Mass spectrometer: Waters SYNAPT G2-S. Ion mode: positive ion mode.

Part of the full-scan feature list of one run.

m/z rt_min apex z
361.135 13.21 6.3e2 -
319.078 13.21 5.5e2 -
536.156 13.21 4.9e2 -
757.268 13.21 7.7e2 -
453.180 13.21 7.3e2 -
489.198 13.21 7.0e2 -
515.201 13.21 6.7e2 -
562.171 13.21 6.5e2 -
835.223 13.21 6.4e2 -
445.175 13.21 5.6e2 -
564.936 13.21 5.5e2 -
297.139 13.21 5.3e2 -
715.305 13.21 5.2e2 -
752.874 13.21 4.9e2 -
682.341 13.22 7.9e2 2
702.308 13.22 6.2e2 -
556.225 13.22 5.6e2 -
730.263 13.23 5.9e2 -
111.090 13.25 8.5e2 -
303.103 13.25 5.6e2 -
560.939 13.27 9.0e2 -
526.887 13.27 1.0e3 -
574.241 13.27 6.3e2 -
347.126 13.27 6.0e2 -
523.891 13.27 5.8e2 -
908.239 13.27 5.8e2 -
357.930 13.27 5.2e2 -
595.250 13.27 5.2e2 -
518.164 13.28 7.8e2 -
752.225 13.28 5.7e2 -
341.176 13.28 5.4e2 -
533.227 13.28 5.1e2 -
745.337 13.28 9.2e2 1
396.190 13.28 8.3e2 -
471.111 13.28 7.1e2 -
688.276 13.28 6.2e2 -
528.889 13.28 5.9e2 -
542.209 13.28 5.9e2 -
602.293 13.28 5.7e2 -
423.188 13.28 5.6e2 -
523.238 13.29 5.8e2 -
619.314 13.29 5.4e2 -
373.956 13.29 6.2e2 -
551.248 13.29 6.2e2 -
503.207 13.29 6.1e2 -
447.131 13.29 6.1e2 -
788.391 13.31 5.9e2 -
631.272 13.31 5.8e2 -
374.141 13.32 7.3e2 -
242.280 13.33 6.2e2 -
490.152 13.33 5.1e2 -
573.226 13.33 1.1e3 1
644.261 13.33 9.7e2 -
491.208 13.33 9.3e2 -
175.116 13.33 7.2e2 -
330.093 13.33 6.5e2 -
632.822 13.33 5.4e2 -
564.933 13.33 5.3e2 -
833.221 13.34 9.7e2 -
214.251 13.34 8.9e2 -
471.173 13.34 7.3e2 -
236.087 13.34 7.2e2 -
494.228 13.34 6.8e2 -
646.322 13.35 8.1e2 -
562.172 13.35 6.7e2 -
553.272 13.35 4.9e2 -
760.196 13.37 9.0e2 -
503.196 13.37 6.0e2 -
824.409 13.37 5.5e2 -
475.164 13.37 5.3e2 -
361.132 13.37 6.0e2 -
368.175 13.37 5.4e2 -
381.161 13.38 5.7e2 -
418.145 13.38 5.7e2 -
303.084 13.38 5.6e2 -
752.220 13.39 7.0e2 -
744.358 13.39 6.3e2 -
416.148 13.40 8.9e2 -
741.297 13.40 7.7e2 -
561.787 13.40 6.0e2 -
507.209 13.40 4.9e2 -
575.286 13.41 7.5e2 -
617.233 13.41 6.8e2 -
561.186 13.41 5.8e2 -
906.240 13.41 5.7e2 -
702.304 13.41 5.5e2 -
277.114 13.41 5.4e2 -
675.306 13.41 8.4e2 -
717.356 13.41 7.6e2 -
772.338 13.41 7.6e2 -
455.137 13.41 6.7e2 -
491.137 13.41 6.7e2 -
485.196 13.41 6.3e2 -
591.264 13.41 5.3e2 -
597.211 13.41 6.6e2 -
752.873 13.41 5.4e2 -
502.190 13.42 8.0e2 -
524.215 13.42 7.2e2 -
434.187 13.42 6.3e2 -
600.225 13.42 6.2e2 -
258.274 13.42 6.0e2 -
560.233 13.42 5.8e2 -
489.200 13.42 5.5e2 -
268.296 13.42 5.4e2 -
556.228 13.42 7.0e2 -
575.227 13.42 5.7e2 -
397.135 13.43 6.3e2 -
709.334 13.44 8.1e2 -
633.209 13.44 6.5e2 -
338.154 13.44 6.2e2 -
486.182 13.44 5.9e2 -
503.197 13.44 5.8e2 -
671.310 13.44 5.2e2 -
423.190 13.44 4.9e2 -
670.258 13.45 9.4e2 -
363.152 13.45 5.1e2 -
686.233 13.45 8.9e2 -
681.841 13.45 8.0e2 1
518.168 13.45 7.2e2 -
560.219 13.45 6.2e2 -
489.196 13.45 5.6e2 -
241.267 13.46 6.1e2 -
561.937 13.46 5.8e2 -
338.138 13.46 5.7e2 -
418.146 13.46 5.5e2 -
345.079 13.46 4.9e2 -
701.308 13.46 1.0e3 -
452.196 13.46 8.7e2 -
352.207 13.46 7.0e2 -
576.261 13.46 6.6e2 -
246.075 13.46 5.6e2 -
509.214 13.46 5.0e2 -
329.103 13.47 9.8e2 -
686.188 13.47 9.4e2 -
635.296 13.48 9.0e2 1
761.204 13.48 8.7e2 -
757.265 13.48 7.3e2 -
473.124 13.48 5.3e2 -
759.318 13.48 5.1e2 -
507.205 13.48 4.9e2 -
528.886 13.52 8.4e2 -
759.196 13.52 7.5e2 -
655.327 13.52 7.4e2 -
111.090 13.52 5.9e2 -
566.912 13.55 8.4e2 -
433.155 13.55 7.8e2 -
491.134 13.55 6.1e2 -
567.911 13.55 5.8e2 -
328.115 13.55 5.7e2 -
631.267 13.55 5.2e2 -
657.317 13.56 6.7e2 -
471.168 13.56 6.2e2 -
706.332 13.56 6.1e2 -
622.280 13.56 5.2e2 -
674.297 13.57 7.4e2 -
329.099 13.57 6.8e2 -
719.313 13.57 6.3e2 -
576.259 13.57 5.3e2 -
128.068 13.57 5.0e2 -
608.291 13.58 8.9e2 -
717.854 13.58 8.1e2 2
396.189 13.58 7.7e2 -
452.197 13.58 6.4e2 -
361.135 13.58 6.3e2 -
758.320 13.58 6.1e2 -
632.822 13.58 5.9e2 -
416.153 13.58 5.7e2 -
338.138 13.58 5.6e2 -
286.303 13.58 5.2e2 -
704.251 13.58 4.9e2 -
687.286 13.59 8.8e2 -
635.294 13.59 7.7e2 -
788.389 13.59 5.8e2 -
590.199 13.59 5.3e2 -
485.191 13.59 5.0e2 -
599.224 13.59 1.0e3 -
556.232 13.59 9.7e2 -
515.529 13.59 8.5e2 -
545.914 13.59 8.3e2 -
347.307 13.59 7.9e2 -
423.187 13.59 5.1e2 -
604.268 13.62 1.0e3 -
702.299 13.62 7.2e2 -
701.314 13.62 6.7e2 -
560.941 13.62 6.1e2 -
523.238 13.62 7.2e2 -
436.175 13.62 7.1e2 -
540.918 13.62 6.4e2 -
330.093 13.62 5.5e2 -
375.091 13.62 1.1e3 -
648.278 13.62 9.0e2 -
454.152 13.62 8.5e2 -
843.374 13.62 6.3e2 -
296.288 13.62 5.3e2 -
574.224 13.62 5.0e2 -
551.262 13.62 4.9e2 -
491.205 13.63 1.1e3 -
524.217 13.63 8.8e2 -
719.324 13.63 6.4e2 -
338.157 13.63 6.3e2 -
489.201 13.63 5.6e2 -
156.959 13.63 5.6e2 -
328.315 13.63 5.2e2 -
717.859 13.64 8.5e2 -
494.224 13.64 5.8e2 -
627.282 13.64 5.5e2 -
812.333 13.64 9.4e2 -
560.935 13.64 7.9e2 -
668.335 13.64 7.8e2 -
447.129 13.64 7.1e2 -
481.206 13.64 7.1e2 -
773.341 13.64 6.0e2 -
633.205 13.64 5.8e2 -
666.317 13.64 5.6e2 -
690.344 13.64 5.5e2 -
710.348 13.64 5.4e2 -
816.369 13.64 5.3e2 -
578.245 13.64 5.0e2 -
682.342 13.66 8.0e2 -
510.246 13.66 6.7e2 -
228.086 13.66 6.4e2 -
883.365 13.66 5.9e2 -
649.284 13.66 5.1e2 -
471.171 13.66 8.5e2 -
745.337 13.66 7.7e2 -
673.324 13.66 6.6e2 -
511.232 13.66 6.5e2 -
491.137 13.66 5.7e2 -
751.227 13.67 9.4e2 -
562.173 13.67 7.3e2 -
525.878 13.67 7.1e2 -
611.176 13.67 6.2e2 -
612.171 13.67 5.6e2 -
856.373 13.67 5.6e2 -
616.250 13.68 7.0e2 -
347.124 13.68 5.1e2 -
597.304 13.68 9.0e2 -
351.149 13.68 8.7e2 -
378.158 13.68 6.2e2 -
242.280 13.68 5.7e2 -
660.236 13.68 5.4e2 -
205.030 13.68 5.1e2 -
515.206 13.69 8.5e2 -
675.300 13.69 7.1e2 -
581.282 13.69 6.7e2 -
752.873 13.69 6.0e2 2
523.233 13.69 5.9e2 -
503.202 13.69 5.8e2 -
473.127 13.69 5.1e2 -
619.813 13.71 6.9e2 -
604.279 13.71 6.5e2 -
595.252 13.71 5.7e2 -
717.848 13.71 8.1e2 2
533.236 13.71 7.7e2 -
574.235 13.71 6.3e2 -
454.151 13.71 6.3e2 -
324.139 13.71 5.9e2 -
533.216 13.71 5.5e2 -
462.195 13.72 1.1e3 -
801.304 13.72 8.0e2 -
635.302 13.72 7.8e2 -
246.076 13.72 7.1e2 -
576.258 13.72 6.6e2 -
183.081 13.72 6.1e2 -
812.325 13.72 5.8e2 -
275.100 13.72 5.6e2 -
420.099 13.72 5.6e2 -
759.309 13.72 5.0e2 -
324.150 13.72 5.0e2 -
111.090 13.74 9.1e2 -
347.307 13.74 7.4e2 -
351.145 13.74 5.7e2 -
631.263 13.74 5.1e2 -
462.180 13.75 7.3e2 -
275.090 13.75 7.0e2 -
566.916 13.76 6.1e2 -
564.934 13.77 6.2e2 -
573.233 13.77 6.0e2 -
758.320 13.77 5.6e2 -
730.270 13.78 9.8e2 -
604.269 13.78 7.6e2 -
906.243 13.78 6.4e2 -
633.214 13.78 5.9e2 -
470.127 13.78 5.2e2 -
789.391 13.78 5.1e2 -
704.249 13.78 5.0e2 -
506.210 13.78 1.0e3 -
577.235 13.78 9.8e2 -
715.292 13.78 8.4e2 -
560.937 13.78 7.4e2 -
400.138 13.78 7.3e2 -
329.110 13.78 6.3e2 -
697.341 13.78 5.3e2 -
627.278 13.78 4.9e2 -
546.198 13.79 7.7e2 -
487.497 13.79 7.3e2 -
449.191 13.79 5.6e2 -
728.351 13.79 5.5e2 -
347.125 13.79 5.4e2 -
363.153 13.79 5.4e2 -
908.241 13.79 5.2e2 -
753.380 13.79 1.0e3 -
528.886 13.79 6.2e2 -
816.378 13.79 6.2e2 -
332.107 13.79 5.6e2 -
706.332 13.80 7.8e2 -
560.236 13.80 7.4e2 -
718.337 13.80 5.9e2 -
781.386 13.80 5.5e2 -
260.089 13.80 5.4e2 -
581.285 13.80 5.0e2 -
503.206 13.80 4.9e2 -
473.126 13.81 6.9e2 -
675.320 13.81 6.8e2 -
768.379 13.81 5.5e2 -
544.163 13.81 9.0e2 -
452.199 13.81 7.3e2 -
272.090 13.81 6.7e2 -
280.114 13.81 6.0e2 -
519.161 13.81 5.2e2 -
152.068 13.83 9.1e2 -
374.137 13.83 7.7e2 -
739.374 13.83 6.5e2 -
701.307 13.83 6.5e2 -
296.289 13.83 5.6e2 -
573.245 13.83 5.2e2 -
674.293 13.83 8.1e2 -
586.239 13.83 5.9e2 -
490.153 13.83 5.5e2 -
258.274 13.83 5.3e2 -
757.266 13.83 5.1e2 -
613.243 13.83 5.1e2 -
475.163 13.84 7.3e2 -
790.355 13.84 7.0e2 -
702.289 13.84 6.5e2 -
270.138 13.84 6.2e2 -
295.122 13.84 5.6e2 -
633.204 13.84 5.5e2 -
600.278 13.84 5.5e2 -
566.910 13.85 7.1e2 -
786.335 13.85 6.1e2 -
286.305 13.85 5.4e2 -
773.342 13.86 5.7e2 -
832.232 13.86 5.7e2 -
753.370 13.88 8.3e2 -
719.313 13.88 7.5e2 -
542.206 13.89 8.1e2 -
503.199 13.89 7.2e2 -
561.188 13.89 6.8e2 -
489.199 13.89 6.6e2 -
652.316 13.89 6.3e2 -
742.301 13.89 6.1e2 -
404.125 13.89 5.0e2 -
739.370 13.89 7.6e2 -
788.396 13.89 5.9e2 -
816.376 13.89 5.8e2 -
718.351 13.89 5.4e2 -
324.147 13.90 8.5e2 -
635.295 13.90 8.4e2 -
631.264 13.90 8.1e2 -
433.159 13.90 8.0e2 -
688.267 13.90 6.1e2 -
647.295 13.90 5.4e2 -
329.099 13.90 1.0e3 -
717.356 13.90 9.5e2 -
632.821 13.90 6.5e2 -
158.949 13.90 6.2e2 -
486.184 13.90 9.9e2 -
528.187 13.90 8.3e2 -
471.110 13.90 5.6e2 -
147.008 13.90 5.6e2 -
574.234 13.90 5.4e2 -
405.159 13.91 6.9e2 -
788.893 13.91 6.2e2 -
374.334 13.91 5.7e2 -
361.135 13.92 7.6e2 -
351.146 13.92 7.3e2 -
660.240 13.92 6.2e2 -
453.175 13.92 5.5e2 -
297.140 13.92 5.1e2 -
595.251 13.93 9.3e2 -
452.196 13.93 7.7e2 -
412.211 13.93 7.4e2 -
416.153 13.93 6.3e2 -
759.306 13.93 6.2e2 -
688.272 13.93 5.7e2 -
611.172 13.93 5.6e2 -
236.087 13.93 5.1e2 -
573.223 13.95 8.6e2 -
599.780 13.95 7.5e2 -
577.252 13.95 6.2e2 -
158.948 13.95 5.3e2 -
363.152 13.95 4.9e2 -
320.110 13.95 9.1e2 -
589.202 13.95 8.4e2 -
338.156 13.95 8.2e2 -
431.154 13.95 7.1e2 -
757.267 13.95 6.9e2 -
548.905 13.95 6.4e2 -
661.233 13.95 5.7e2 -
